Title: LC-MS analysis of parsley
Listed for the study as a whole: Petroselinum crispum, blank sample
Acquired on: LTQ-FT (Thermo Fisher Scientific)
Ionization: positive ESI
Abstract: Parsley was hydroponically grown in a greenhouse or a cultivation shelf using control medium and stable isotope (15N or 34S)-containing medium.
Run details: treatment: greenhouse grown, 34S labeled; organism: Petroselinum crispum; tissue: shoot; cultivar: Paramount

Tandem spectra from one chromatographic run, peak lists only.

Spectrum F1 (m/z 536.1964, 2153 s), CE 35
# Vs, over 60%
363.121
# S, 25 to 60%
328.310, 270.103, 517.906, 329.155, 327.276, 500.713, 386.430, 374.164, 219.045, 345.017
# M, 5 to 25%
288.314, 407.303, 519.260, 389.224, 265.200, 461.461, 350.857, 429.656, 293.022, 390.273, 492.250, 464.385, 330.181, 231.044, 209.087, 437.281, 438.379

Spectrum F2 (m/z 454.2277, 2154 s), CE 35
# Vs, over 60%
436.123
# S, 25 to 60%
352.015, 300.370, 292.322, 310.367, 425.210
# M, 5 to 25%
349.967, 252.826, 394.336, 294.155, 335.237, 401.010, 334.185, 427.313, 379.273, 314.752, 349.047, 437.196, 333.365, 274.805, 234.960

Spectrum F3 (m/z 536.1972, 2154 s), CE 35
# Vs, over 60%
518.254, 363.069, 328.189
# S, 25 to 60%
374.227, 351.095, 519.300, 270.060, 329.201
# M, 5 to 25%
249.035, 432.109, 414.944, 369.023, 231.128, 218.113, 373.347, 405.103, 245.029, 447.356, 338.955, 380.933, 341.090, 321.050, 387.242, 527.146, 216.932, 327.152, 473.823, 500.381

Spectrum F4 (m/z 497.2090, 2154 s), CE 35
# Vs, over 60%
479.268
# M, 5 to 25%
461.217, 480.316, 335.196, 317.216

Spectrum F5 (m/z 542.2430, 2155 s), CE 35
# Vs, over 60%
507.104
# S, 25 to 60%
489.037, 524.145, 506.437
# M, 5 to 25%
471.012, 525.070, 275.975
# W, up to 5%
327.250, 380.204, 203.053, 454.956, 510.434

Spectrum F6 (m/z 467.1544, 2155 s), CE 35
# Vs, over 60%
305.166
# S, 25 to 60%
449.127, 423.320
# M, 5 to 25%
329.309, 422.366, 449.771, 317.199, 328.257, 286.217, 291.289, 401.361, 334.299, 408.860, 315.309, 294.962, 337.018, 304.124, 437.460, 436.361, 445.009, 191.172, 347.285, 382.083, 335.104, 249.139, 440.718, 136.998
# W, up to 5%
192.981

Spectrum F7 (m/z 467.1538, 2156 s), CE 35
# Vs, over 60%
305.364, 449.310
# S, 25 to 60%
423.163
# M, 5 to 25%
136.857, 302.198, 296.955, 347.183, 435.109, 325.137, 371.252, 230.079, 385.988, 287.117, 259.292, 450.215, 290.940, 329.036, 319.287, 401.271, 434.280, 219.205, 191.168, 348.928
# W, up to 5%
421.447, 338.101, 249.089, 458.791, 290.134

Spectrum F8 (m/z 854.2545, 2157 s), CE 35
# Vs, over 60%
375.872, 492.910, 675.484, 709.111, 570.513
# S, 25 to 60%
401.275, 837.350, 707.969, 368.889
# M, 5 to 25%
723.410

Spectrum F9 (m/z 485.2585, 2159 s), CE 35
# Vs, over 60%
467.093
# M, 5 to 25%
441.100, 323.022, 353.093, 277.237, 191.013, 476.408, 449.487, 390.064, 309.123, 475.695, 439.488, 407.299, 421.354, 465.267, 413.224, 470.798, 173.057
# W, up to 5%
426.340, 339.367, 297.197, 163.867, 370.233, 442.487, 425.373, 284.268, 468.507, 430.947

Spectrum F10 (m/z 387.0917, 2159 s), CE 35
# Vs, over 60%
343.174
# M, 5 to 25%
301.250, 369.222
# W, up to 5%
340.295

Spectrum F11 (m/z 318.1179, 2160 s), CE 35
# Vs, over 60%
139.093, 300.307
# S, 25 to 60%
301.056
# M, 5 to 25%
272.225, 156.000, 261.204, 273.314, 284.983, 282.713, 258.123, 244.105, 303.150, 241.213, 215.086, 92.987, 274.186
# W, up to 5%
194.904, 204.088, 255.201, 281.157, 288.875, 177.841, 229.283, 237.826, 309.825, 248.229, 225.239

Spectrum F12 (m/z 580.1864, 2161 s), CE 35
# Vs, over 60%
333.037, 369.012
# S, 25 to 60%
406.897, 388.933, 351.030, 229.100, 424.970, 230.958
# M, 5 to 25%
247.023, 248.969, 315.120, 302.860, 368.270, 204.992, 370.993, 404.166, 424.134, 211.050, 272.966, 201.064, 405.896, 386.719, 187.089, 417.139, 279.136
# W, up to 5%
320.818, 260.870, 213.082

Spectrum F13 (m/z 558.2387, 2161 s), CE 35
# Vs, over 60%
378.692, 360.969
# S, 25 to 60%
540.227, 209.071, 343.109
# M, 5 to 25%
396.184, 533.555, 425.703, 203.070, 368.251, 460.186, 400.260, 344.371, 363.763, 370.297, 366.151, 312.305, 535.100, 380.141, 302.159, 297.009, 469.824, 500.122, 541.112, 210.959, 538.301, 306.051, 387.426

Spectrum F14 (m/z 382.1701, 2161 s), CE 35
# Vs, over 60%
166.143, 364.704
# S, 25 to 60%
367.855, 269.257, 291.181, 346.222, 253.047, 217.042, 340.858, 354.187
# M, 5 to 25%
138.933, 261.193, 233.896, 250.006, 281.007, 185.116, 332.000, 363.033, 252.187, 338.056, 262.158, 123.059, 339.982, 263.021, 321.226, 250.831, 181.104, 304.113

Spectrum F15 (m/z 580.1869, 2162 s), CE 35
# Vs, over 60%
333.094, 369.136
# S, 25 to 60%
351.108, 229.039, 407.094, 389.121, 230.982
# M, 5 to 25%
247.061, 424.864, 368.370, 315.069, 248.983, 406.425, 302.951, 404.223, 205.141, 211.159, 387.036, 417.216, 187.083
# W, up to 5%
273.170, 260.969, 424.203, 201.058, 508.970, 189.096, 320.954, 490.999

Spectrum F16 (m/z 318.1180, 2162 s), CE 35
# Vs, over 60%
300.259
# S, 25 to 60%
138.907
# M, 5 to 25%
156.042, 301.192, 272.191, 309.791, 299.338, 260.855, 244.273, 258.156, 274.131, 147.107, 228.955, 259.266, 265.105, 180.039, 276.080, 203.085, 273.155
# W, up to 5%
194.001, 212.259, 290.340, 255.034

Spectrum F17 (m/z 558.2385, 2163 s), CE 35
# Vs, over 60%
378.909, 361.207
# S, 25 to 60%
539.898, 342.905
# M, 5 to 25%
540.539, 425.990, 378.201, 396.274, 522.495, 341.261, 513.326, 479.791, 367.289, 524.352, 496.248, 349.193, 481.440, 203.069, 514.617, 468.165, 435.382, 376.158, 273.042, 421.240, 324.699, 541.217, 215.182, 273.841

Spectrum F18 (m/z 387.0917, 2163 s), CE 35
# Vs, over 60%
343.238
# M, 5 to 25%
301.087
# W, up to 5%
369.052

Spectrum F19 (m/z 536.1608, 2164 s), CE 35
# Vs, over 60%
518.328, 362.979, 328.217
# S, 25 to 60%
327.227, 219.154, 369.037, 344.903, 351.070
# M, 5 to 25%
339.096, 329.136, 330.071, 396.231, 370.144, 374.087, 430.466, 187.093, 284.290, 472.988, 407.212, 404.419, 414.929, 230.967, 500.105, 356.853, 506.477, 350.193, 324.960, 490.068

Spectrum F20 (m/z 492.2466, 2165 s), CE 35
# Vs, over 60%
456.814, 474.270
# M, 5 to 25%
327.264, 277.112, 363.177, 330.315, 439.291, 424.811, 401.839, 216.087, 259.859, 403.252, 225.271, 257.989, 482.694, 460.853, 294.882, 359.063, 181.181, 244.157
# W, up to 5%
310.098, 290.946, 386.233, 261.097, 346.242, 425.458, 208.208, 309.221

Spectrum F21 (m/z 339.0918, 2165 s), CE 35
# Vs, over 60%
321.035
# S, 25 to 60%
176.970
# M, 5 to 25%
261.189, 307.228, 219.154, 265.281, 162.996, 303.107, 295.221, 311.296, 279.293, 246.997, 293.171
# W, up to 5%
280.183, 159.084, 291.194, 297.165

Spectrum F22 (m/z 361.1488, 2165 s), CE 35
# Vs, over 60%
343.269
# M, 5 to 25%
331.406, 203.111, 315.292, 301.191, 344.115, 180.996, 306.834, 189.111, 285.296, 199.191, 271.299, 344.989, 283.213, 284.145, 273.183, 209.063, 205.245, 303.266, 320.227, 319.182
# W, up to 5%
135.162, 147.119, 225.082, 118.864, 277.023, 181.932, 178.946

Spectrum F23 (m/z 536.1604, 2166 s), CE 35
# Vs, over 60%
386.893
# S, 25 to 60%
328.246, 344.949, 327.008, 518.185
# M, 5 to 25%
500.216, 519.088, 334.033, 386.065, 407.160, 431.209, 421.107, 454.693, 374.144, 363.135, 329.223, 436.363, 279.030, 453.913, 269.996, 364.105, 360.227, 288.052, 381.170, 447.447, 221.077, 251.058, 403.929

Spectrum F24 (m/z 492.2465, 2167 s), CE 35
# Vs, over 60%
456.692, 474.223
# S, 25 to 60%
438.355, 330.260, 439.012
# M, 5 to 25%
363.336, 327.198, 345.120, 277.091, 346.212, 373.078, 460.112, 480.001, 310.107, 417.290, 330.891, 295.310, 381.689, 328.016, 189.208, 243.035, 304.896, 279.273, 319.200, 475.223, 427.132, 482.890, 301.991

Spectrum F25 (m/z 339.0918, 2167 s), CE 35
# Vs, over 60%
320.978
# M, 5 to 25%
177.106, 219.020, 261.010, 265.080, 322.016, 303.149
# W, up to 5%
163.070, 279.114, 263.946, 293.109, 329.951, 247.083, 291.234

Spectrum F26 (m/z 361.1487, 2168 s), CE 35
# Vs, over 60%
343.201
# S, 25 to 60%
198.849
# M, 5 to 25%
301.013, 315.336, 325.210, 317.308, 333.105, 331.214, 134.942, 299.175, 229.212, 110.874, 241.187, 303.175, 245.099, 261.156, 318.168, 307.038, 182.995, 181.024, 157.044, 217.034
# W, up to 5%
329.267, 313.029, 345.121, 359.359, 298.225, 238.964

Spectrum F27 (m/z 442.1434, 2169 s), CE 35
# Vs, over 60%
424.176
# M, 5 to 25%
310.029, 425.304

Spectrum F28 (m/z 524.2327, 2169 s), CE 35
# Vs, over 60%
363.361
# S, 25 to 60%
362.355, 392.185, 506.211, 488.353, 465.318, 338.895, 371.307, 403.258, 515.560
# M, 5 to 25%
458.974, 302.328, 490.247, 344.381, 429.368, 434.395, 184.110, 278.063, 380.732, 345.271, 507.464, 184.898, 377.348, 215.127, 466.226, 420.298, 265.831, 162.803

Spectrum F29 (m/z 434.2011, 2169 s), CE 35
# Vs, over 60%
272.192
# S, 25 to 60%
271.074
# M, 5 to 25%
416.150
# W, up to 5%
398.416, 424.723, 417.234, 376.733

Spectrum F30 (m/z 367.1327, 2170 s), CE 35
# Vs, over 60%
348.341, 349.358, 331.313
# S, 25 to 60%
330.352
# M, 5 to 25%
321.219, 332.656, 285.147, 352.128, 311.211, 235.136, 237.208, 205.153, 323.155, 192.152, 283.085, 120.862, 280.879, 220.808, 202.908, 259.282, 269.027, 182.117, 112.063, 201.012, 130.098
# W, up to 5%
313.323, 306.314, 165.190

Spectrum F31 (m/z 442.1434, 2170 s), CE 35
# Vs, over 60%
424.123
# M, 5 to 25%
425.185

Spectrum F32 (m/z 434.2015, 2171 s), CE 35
# Vs, over 60%
272.063
# S, 25 to 60%
271.018, 416.252
# M, 5 to 25%
425.105, 399.191, 398.312
# W, up to 5%
208.161, 389.200, 255.155, 387.890, 404.180, 352.023

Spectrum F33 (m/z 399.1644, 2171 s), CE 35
# Vs, over 60%
237.019, 163.039
# S, 25 to 60%
381.209
# M, 5 to 25%
131.057, 351.311, 200.977, 219.052, 245.095, 350.244, 369.213, 333.125, 161.035
# W, up to 5%
157.005, 349.311, 389.949, 259.315

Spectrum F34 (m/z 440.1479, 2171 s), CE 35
# Vs, over 60%
422.149
# M, 5 to 25%
423.182
# W, up to 5%
327.061

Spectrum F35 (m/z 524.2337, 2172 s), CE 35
# Vs, over 60%
506.192
# S, 25 to 60%
363.378, 320.901, 478.431, 346.086, 436.408, 357.264, 435.302, 344.320
# M, 5 to 25%
266.955, 354.841, 480.289, 347.265, 427.510, 506.857, 335.168, 494.030, 489.178, 429.401, 284.111, 356.144, 349.308, 430.805, 422.307, 162.995, 463.168, 434.222, 433.420

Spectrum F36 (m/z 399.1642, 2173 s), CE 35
# Vs, over 60%
237.105, 163.044
# S, 25 to 60%
381.296, 130.979
# M, 5 to 25%
219.058, 201.162, 350.196, 339.027, 276.310, 326.687, 259.091, 351.174, 389.403
# W, up to 5%
129.034, 317.179, 114.965, 361.697, 284.144, 363.289, 328.961, 368.307, 232.170, 371.163, 158.890, 328.339

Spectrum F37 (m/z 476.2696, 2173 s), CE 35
# Vs, over 60%
297.189
# M, 5 to 25%
278.994, 326.791, 165.037, 147.060
# W, up to 5%
309.042

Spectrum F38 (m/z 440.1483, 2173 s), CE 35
# Vs, over 60%
422.168
# M, 5 to 25%
423.274

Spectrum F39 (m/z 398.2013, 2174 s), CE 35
# Vs, over 60%
389.052, 380.043
# S, 25 to 60%
380.904, 324.953, 352.280, 351.242
# M, 5 to 25%
357.143, 261.268, 369.264, 323.664, 333.339, 337.396, 312.982, 340.136, 365.855, 321.025, 336.064, 353.151, 276.280, 194.800, 306.013, 311.298, 342.217, 259.081, 256.922, 150.943, 334.121, 219.215

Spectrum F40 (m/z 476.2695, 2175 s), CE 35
# Vs, over 60%
297.093
# M, 5 to 25%
279.142, 164.955, 146.975
# W, up to 5%
309.109

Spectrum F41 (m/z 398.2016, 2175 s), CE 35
# Vs, over 60%
380.296
# S, 25 to 60%
389.372, 297.263, 362.098
# M, 5 to 25%
321.271, 295.194, 290.332, 296.155, 261.172, 352.231, 312.117, 308.366, 381.106, 233.886, 350.088, 276.828, 236.986

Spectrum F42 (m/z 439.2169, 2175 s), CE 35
# Vs, over 60%
421.127
# M, 5 to 25%
359.238, 277.095, 203.143, 424.137, 409.375, 259.236, 202.077, 396.194, 341.152, 319.288
# W, up to 5%
374.257, 307.013, 421.996, 289.132, 366.337, 399.039, 318.056

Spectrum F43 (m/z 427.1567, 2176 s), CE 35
# Vs, over 60%
295.166
# M, 5 to 25%
409.198, 408.282
# W, up to 5%
342.921, 281.956, 178.970, 265.267, 417.826, 307.109, 349.197

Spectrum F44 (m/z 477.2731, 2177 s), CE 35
# Vs, over 60%
298.207
# S, 25 to 60%
297.110

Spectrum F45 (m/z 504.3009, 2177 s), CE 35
# Vs, over 60%
297.070

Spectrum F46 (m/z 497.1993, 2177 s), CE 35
# Vs, over 60%
479.215, 455.196
# S, 25 to 60%
335.148, 437.181
# M, 5 to 25%
478.368, 461.332, 419.274, 480.161, 407.195, 453.153
# W, up to 5%
347.190, 365.199, 423.120, 298.333, 411.183

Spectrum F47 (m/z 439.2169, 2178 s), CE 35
# Vs, over 60%
421.244
# M, 5 to 25%
359.218, 409.215, 259.185, 396.188, 424.139, 341.293, 289.221, 203.141, 393.366, 378.459, 245.091, 276.856, 345.097, 201.054
# W, up to 5%
303.343, 280.264, 363.278, 422.371

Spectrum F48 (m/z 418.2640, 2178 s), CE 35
# Vs, over 60%
401.231

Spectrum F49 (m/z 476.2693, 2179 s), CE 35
# Vs, over 60%
298.184
# S, 25 to 60%
297.159

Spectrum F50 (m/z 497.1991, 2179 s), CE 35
# Vs, over 60%
335.159, 455.301, 479.303
# S, 25 to 60%
437.261
# M, 5 to 25%
461.202, 478.520, 349.769, 419.060, 293.181, 407.248, 333.130
# W, up to 5%
308.184, 253.111, 366.774, 375.941, 319.034, 462.334, 370.337

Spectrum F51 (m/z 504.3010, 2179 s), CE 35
# Vs, over 60%
297.120
